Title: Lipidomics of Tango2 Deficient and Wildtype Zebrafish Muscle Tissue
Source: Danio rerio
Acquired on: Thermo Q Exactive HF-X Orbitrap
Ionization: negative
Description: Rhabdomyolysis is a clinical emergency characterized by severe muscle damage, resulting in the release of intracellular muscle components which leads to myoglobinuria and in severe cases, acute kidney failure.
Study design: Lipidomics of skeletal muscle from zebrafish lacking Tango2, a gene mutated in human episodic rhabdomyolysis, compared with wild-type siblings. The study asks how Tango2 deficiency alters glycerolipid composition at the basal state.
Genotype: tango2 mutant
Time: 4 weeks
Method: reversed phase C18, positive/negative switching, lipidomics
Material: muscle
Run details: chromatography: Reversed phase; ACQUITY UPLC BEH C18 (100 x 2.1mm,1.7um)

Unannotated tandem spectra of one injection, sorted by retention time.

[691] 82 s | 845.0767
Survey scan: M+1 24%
vs over 60%: 215.7823
s 25 to 60%: 845.0669
m 5 to 25%: 85.0838 101.0319 112.9849 116.0453 137.0616 228.9754 301.7038 460.3585

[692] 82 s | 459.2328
vs over 60%: 245.0910 459.2299
s 25 to 60%: 191.1075
w up to 5%: 57.0333 78.9580 87.0078 97.0648 99.0436 113.0597

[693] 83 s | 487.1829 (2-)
vs over 60%: 73.0397 259.1066
s 25 to 60%: 215.6122 487.1835
m 5 to 25%: 57.0335 60.7802 85.0396 87.0076 173.0573 215.5869

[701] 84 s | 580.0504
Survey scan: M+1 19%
vs over 60%: 580.0500
m 5 to 25%: 367.0361
w up to 5%: 60.9163 60.9194 87.0079 491.0453 559.0370 560.0411

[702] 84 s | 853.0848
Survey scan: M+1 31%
vs over 60%: 853.0975
s 25 to 60%: 74.0908 112.9850 219.1093 219.1341
m 5 to 25%: 68.9948 282.7965 317.2370 427.8599 587.2427

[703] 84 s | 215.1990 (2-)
vs over 60%: 153.1278
s 25 to 60%: 166.9919 171.1023 194.9868 197.1180 219.1218
m 5 to 25%: 115.0199 125.0965 153.0914 159.0419

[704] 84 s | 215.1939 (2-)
vs over 60%: 153.1279
s 25 to 60%: 125.0964 166.9920 171.1020 194.9875 197.1182 217.5137
m 5 to 25%: 104.0342 153.0917 171.1388

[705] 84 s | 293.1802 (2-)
vs over 60%: 293.1798
s 25 to 60%: 96.9592
w up to 5%: 60.6218 79.9559 217.4990 217.5252 234.0629 249.1882 252.9885 272.9966

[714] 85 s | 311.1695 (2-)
vs over 60%: 311.1693
w up to 5%: 183.0120 197.0280 198.0347 217.2143 217.2466 267.1960 290.9840 293.2131 301.6526

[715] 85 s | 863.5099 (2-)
vs over 60%: 215.4802
s 25 to 60%: 215.4541
m 5 to 25%: 140.9554 275.5782 301.7056 359.2520 367.0139 435.0194 649.0383 650.0518

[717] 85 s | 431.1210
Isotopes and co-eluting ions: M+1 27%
vs over 60%: 199.0373 231.0751
s 25 to 60%: 173.0580 215.9758
m 5 to 25%: 87.0077 125.0963 187.0977 231.0090 411.0030 431.1198

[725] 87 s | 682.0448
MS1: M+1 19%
vs over 60%: 453.0338
s 25 to 60%: 213.0143 682.0438
m 5 to 25%: 60.9183 143.0108 239.0123 650.0534
w up to 5%: 128.8497 515.0125 571.6474

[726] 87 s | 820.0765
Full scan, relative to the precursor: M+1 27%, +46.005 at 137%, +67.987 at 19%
vs over 60%: 820.0775
s 25 to 60%: 60.9188
m 5 to 25%: 60.9157 138.8403 298.0853 701.9368

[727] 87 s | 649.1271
vs over 60%: 435.0229
s 25 to 60%: 191.9738 353.0229 386.0193
m 5 to 25%: 176.0713 275.0254 367.0211 380.0320 580.0507 629.0351

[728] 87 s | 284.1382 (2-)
vs over 60%: 79.9564 284.1384
m 5 to 25%: 96.9592
w up to 5%: 80.9640 95.9512 213.0695 219.0134 235.1022 333.1755 389.2375

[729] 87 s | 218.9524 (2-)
vs over 60%: 174.9893
s 25 to 60%: 89.0235 178.9930 190.9892 198.9823 198.9996
m 5 to 25%: 60.5649 88.0395 170.9876 175.0370

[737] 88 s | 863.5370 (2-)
vs over 60%: 217.9225
s 25 to 60%: 435.0192
m 5 to 25%: 207.2941 367.0150 629.0384 1105.3197

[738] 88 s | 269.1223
vs over 60%: 269.1221
m 5 to 25%: 197.0274
w up to 5%: 72.9920 129.0548 135.0301 181.1595 198.0365 228.9895 248.9978 251.1649

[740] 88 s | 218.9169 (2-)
vs over 60%: 174.9896 199.0004 215.9941
s 25 to 60%: 89.0237 170.9872 175.0379 178.9934 190.9884 198.9823
m 5 to 25%: 175.0200

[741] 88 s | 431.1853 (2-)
vs over 60%: 199.0376 231.0752
s 25 to 60%: 173.0580 215.9796
m 5 to 25%: 60.7325 125.0964 171.0562 187.0978 390.9936 411.0066

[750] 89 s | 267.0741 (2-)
vs over 60%: 135.0305
s 25 to 60%: 267.0742
m 5 to 25%: 98.9551
w up to 5%: 96.9590 98.9633

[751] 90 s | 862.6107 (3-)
vs over 60%: 216.0555 216.0820

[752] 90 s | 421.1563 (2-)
vs over 60%: 80.9642 215.7976
s 25 to 60%: 215.7708
m 5 to 25%: 60.7570 60.7599 96.9592 126.9201 292.4450 340.9951 421.1563

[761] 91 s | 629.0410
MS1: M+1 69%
vs over 60%: 629.0394
m 5 to 25%: 218.2233
w up to 5%: 67.9920 92.0291 179.8042 218.2494 301.6965 609.0346 611.7745

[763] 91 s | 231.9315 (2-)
vs over 60%: 99.9249 115.9201 175.9420
s 25 to 60%: 100.9323 116.9277 129.9357 142.9435 143.9518 186.9338 187.9414

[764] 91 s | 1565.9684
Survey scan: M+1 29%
vs over 60%: 215.6591
m 5 to 25%: 110.8515 130.1442 134.7655 167.2267 245.9994 301.7050 643.4377 833.8420 935.1144

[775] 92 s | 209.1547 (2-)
vs over 60%: 209.1547
w up to 5%: 78.9581 92.9949 124.0065 140.9948 142.9920 177.8595 183.1749 188.9974 218.3029

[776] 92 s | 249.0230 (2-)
vs over 60%: 249.0226
m 5 to 25%: 79.9563 108.0208 155.9880 228.9892
w up to 5%: 93.0333 112.9843 151.0251 184.0517 185.0596

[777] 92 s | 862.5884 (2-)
vs over 60%: 60.9132 213.0145 301.7087 702.2825
s 25 to 60%: 60.9164 90.5300 223.9106 682.2497

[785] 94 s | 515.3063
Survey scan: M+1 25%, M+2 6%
vs over 60%: 515.3058
m 5 to 25%: 96.9592
w up to 5%: 60.9171 60.9201 84.9279 112.9848 176.9020 301.7052 418.2181

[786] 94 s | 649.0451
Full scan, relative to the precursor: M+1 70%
vs over 60%: 649.0459
m 5 to 25%: 219.1161 435.0232
w up to 5%: 213.0149 225.8150 347.0105 367.0207 580.0484 629.0363

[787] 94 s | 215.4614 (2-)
vs over 60%: 125.8724
s 25 to 60%: 194.9878
m 5 to 25%: 60.7817 128.9953 153.1284 157.8625 159.0421 166.9924 195.0068 197.1185

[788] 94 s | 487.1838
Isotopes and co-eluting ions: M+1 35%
vs over 60%: 73.0397 259.1066 487.1852
m 5 to 25%: 85.0397 173.0588 219.1003 219.1262 301.1169 313.1170 440.5290

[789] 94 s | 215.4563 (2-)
vs over 60%: 125.8725
s 25 to 60%: 194.9875
m 5 to 25%: 116.9957 128.9950 153.1282 157.8622 159.0423 166.9928 197.1187 219.1022

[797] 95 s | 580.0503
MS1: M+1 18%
vs over 60%: 580.0505
m 5 to 25%: 367.0350
w up to 5%: 60.9188 107.8627 319.0385 381.4311 491.0457 522.1354 559.0331 560.0494

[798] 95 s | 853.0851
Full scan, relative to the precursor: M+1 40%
vs over 60%: 853.0841
s 25 to 60%: 219.1050 219.1305
m 5 to 25%: 290.8043 306.9653 322.9678 507.4318 587.4930 670.2744

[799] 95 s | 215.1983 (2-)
vs over 60%: 125.8725
s 25 to 60%: 157.8623 194.9874
m 5 to 25%: 116.9950 128.9955 153.1284 166.9922 171.1021 182.8602 219.1206

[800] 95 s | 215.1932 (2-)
vs over 60%: 125.8724
s 25 to 60%: 157.8625 194.9876 217.5199
m 5 to 25%: 128.9954 153.1281 159.0429 166.9925 182.8602 195.0074

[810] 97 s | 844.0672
vs over 60%: 215.9781
s 25 to 60%: 60.7327 216.0047
m 5 to 25%: 60.7355 78.5218 174.4567

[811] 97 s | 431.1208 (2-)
vs over 60%: 199.0374 231.0754
s 25 to 60%: 173.0574 215.4810
m 5 to 25%: 60.8040 78.9580 301.6566 355.1678 411.0053 431.1171

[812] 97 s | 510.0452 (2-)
vs over 60%: 375.0228 510.0448
s 25 to 60%: 78.9580 125.8726 204.8312 480.0337
m 5 to 25%: 215.9475 215.9741 274.8723 479.0279

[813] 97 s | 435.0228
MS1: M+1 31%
vs over 60%: 435.0233
m 5 to 25%: 215.9440
w up to 5%: 54.9225 327.0040 347.0139 367.0191 374.9866 395.0094 415.0216 431.2916

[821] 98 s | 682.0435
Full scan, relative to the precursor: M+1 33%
vs over 60%: 453.0331
s 25 to 60%: 213.0143 682.0444
m 5 to 25%: 143.0104 219.0239 229.0103 650.0526
w up to 5%: 198.2103 239.0102 463.1733

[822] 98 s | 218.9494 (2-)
vs over 60%: 174.9895
s 25 to 60%: 60.9178 160.8411 170.9871 178.9922 190.9891 198.9830 198.9996
m 5 to 25%: 132.9905 175.0373

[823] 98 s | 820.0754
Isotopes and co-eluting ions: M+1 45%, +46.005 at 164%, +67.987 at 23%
vs over 60%: 217.7584 820.0725
s 25 to 60%: 301.7029
m 5 to 25%: 69.9070 110.0748 121.9742 141.1596

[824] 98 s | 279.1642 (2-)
vs over 60%: 279.1637
s 25 to 60%: 96.9591
w up to 5%: 60.9210 60.9246 128.9915 190.9905 218.9871 231.0065 238.9937 259.0002

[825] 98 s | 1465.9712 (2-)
vs over 60%: 301.6522 546.3100 709.1967 1159.8760 1305.9968
s 25 to 60%: 110.4925 169.6240 334.6620 407.5086 895.7850

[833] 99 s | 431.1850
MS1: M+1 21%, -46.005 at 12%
vs over 60%: 199.0377 231.0752
s 25 to 60%: 173.0581
m 5 to 25%: 78.9581 215.9676 216.0037 231.0090 355.1692 390.9966 411.0063

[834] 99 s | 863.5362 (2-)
vs over 60%: 215.6457
m 5 to 25%: 182.2312 227.1718 407.0293 435.0199 650.0516 1403.1094

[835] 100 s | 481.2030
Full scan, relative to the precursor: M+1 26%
vs over 60%: 481.2026
m 5 to 25%: 133.0648 211.0770 219.1122 227.1073 461.0022
w up to 5%: 78.9579 93.0334 219.0861 440.9909

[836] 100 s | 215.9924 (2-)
vs over 60%: 125.8725
s 25 to 60%: 157.8627
m 5 to 25%: 126.8802 127.8693 172.9928
w up to 5%: 60.6687 145.0262 170.8699 215.9956 237.2397

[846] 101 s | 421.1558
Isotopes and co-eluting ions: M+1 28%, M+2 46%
vs over 60%: 80.9642
m 5 to 25%: 219.0162
w up to 5%: 341.0018 357.8205 421.1599

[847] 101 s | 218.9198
vs over 60%: 160.8417 174.9896 215.7783
s 25 to 60%: 154.9916 170.9869 178.9929 190.9904 198.9818 198.9996 215.8041

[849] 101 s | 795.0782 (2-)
vs over 60%: 60.9143 701.9116 795.0840
s 25 to 60%: 91.2874 224.7691 310.9739 475.8760 701.7905 787.6047

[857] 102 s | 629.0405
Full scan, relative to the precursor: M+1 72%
vs over 60%: 629.0394
w up to 5%: 98.1310 122.9232 266.1622 358.9242

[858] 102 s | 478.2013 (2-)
vs over 60%: 478.2009
s 25 to 60%: 272.0332
m 5 to 25%: 78.9578 180.0792 193.0752 219.1132 219.1378
w up to 5%: 53.4304 60.5631 126.5429

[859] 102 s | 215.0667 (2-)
vs over 60%: 125.8724
s 25 to 60%: 157.8627 194.9871
m 5 to 25%: 127.8692 159.0424 166.9920 182.8598 195.0061 215.0685 219.1259

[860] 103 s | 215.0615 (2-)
vs over 60%: 125.8724
s 25 to 60%: 157.8625 194.9875
m 5 to 25%: 128.9951 153.1283 159.0424 166.9919 182.8593 195.0080 218.6998

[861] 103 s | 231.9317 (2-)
vs over 60%: 99.9249 115.9200 175.9412 186.9339 187.9416
s 25 to 60%: 100.9326 116.9277 129.9352 142.9435 143.9515

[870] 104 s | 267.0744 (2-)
vs over 60%: 135.0306
s 25 to 60%: 98.9551 267.0746
m 5 to 25%: 96.9591 98.9633
w up to 5%: 216.9886 218.3063 221.8429 226.9937 247.0012
